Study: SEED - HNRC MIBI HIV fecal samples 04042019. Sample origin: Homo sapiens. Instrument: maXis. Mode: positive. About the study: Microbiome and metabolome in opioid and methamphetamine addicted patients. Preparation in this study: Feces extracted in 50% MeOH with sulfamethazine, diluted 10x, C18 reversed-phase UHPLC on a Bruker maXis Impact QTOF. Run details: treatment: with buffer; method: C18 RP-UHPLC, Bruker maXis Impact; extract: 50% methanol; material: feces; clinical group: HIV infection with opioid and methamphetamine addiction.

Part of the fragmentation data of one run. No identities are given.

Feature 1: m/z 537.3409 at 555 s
#m/z,相対強度
537.339,9999
282.278,1082
184.888,590
242.848,302
80.949,251
283.273,231
299.305,231
254.245,215
535.264,199
142.022,182

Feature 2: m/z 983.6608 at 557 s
#m/z,相対強度
983.664,9999
227.198,532

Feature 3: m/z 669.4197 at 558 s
#m/z,相対強度
669.419,9999
355.264,1406
357.279,967
359.029,823
309.255,524
149.045,510
427.312,479
221.087,474
355.067,460
337.254,406

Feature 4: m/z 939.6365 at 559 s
#m/z,相対強度
939.638,9999
227.202,360
427.311,155
935.677,124
228.207,103

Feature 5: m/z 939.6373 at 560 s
#m/z,相対強度
939.640,9999
937.868,326
228.203,295
227.204,283

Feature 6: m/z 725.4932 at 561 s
#m/z,相対強度
725.495,9999
164.922,347
357.273,278
587.550,272
723.483,267
669.419,236

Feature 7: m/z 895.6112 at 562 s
#m/z,相対強度
895.613,9999
227.199,341
228.205,145
229.208,65
892.658,60
892.569,57
891.670,56
623.420,54

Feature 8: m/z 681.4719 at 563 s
#m/z,相対強度
681.471,9999
538.519,3281
539.523,912
537.508,595
623.404,366
414.301,249
326.305,247
540.525,247
142.938,245
679.503,241

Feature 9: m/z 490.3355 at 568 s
#m/z,相対強度
490.335,9999
208.043,1288
209.045,248
171.064,199
472.332,197
176.079,170

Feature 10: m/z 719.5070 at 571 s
#m/z,相対強度
719.507,9999
227.202,78

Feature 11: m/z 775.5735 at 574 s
#m/z,相対強度
775.571,9999
773.570,5395
719.518,2490
720.522,779
731.465,655
397.279,622
413.197,558
431.209,507
414.203,487
80.946,366

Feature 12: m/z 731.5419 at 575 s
#m/z,相対強度
731.543,9999
357.278,1404
716.522,1215
436.281,1022
359.297,858
454.295,682
671.454,620
358.284,354
717.519,330
729.438,296
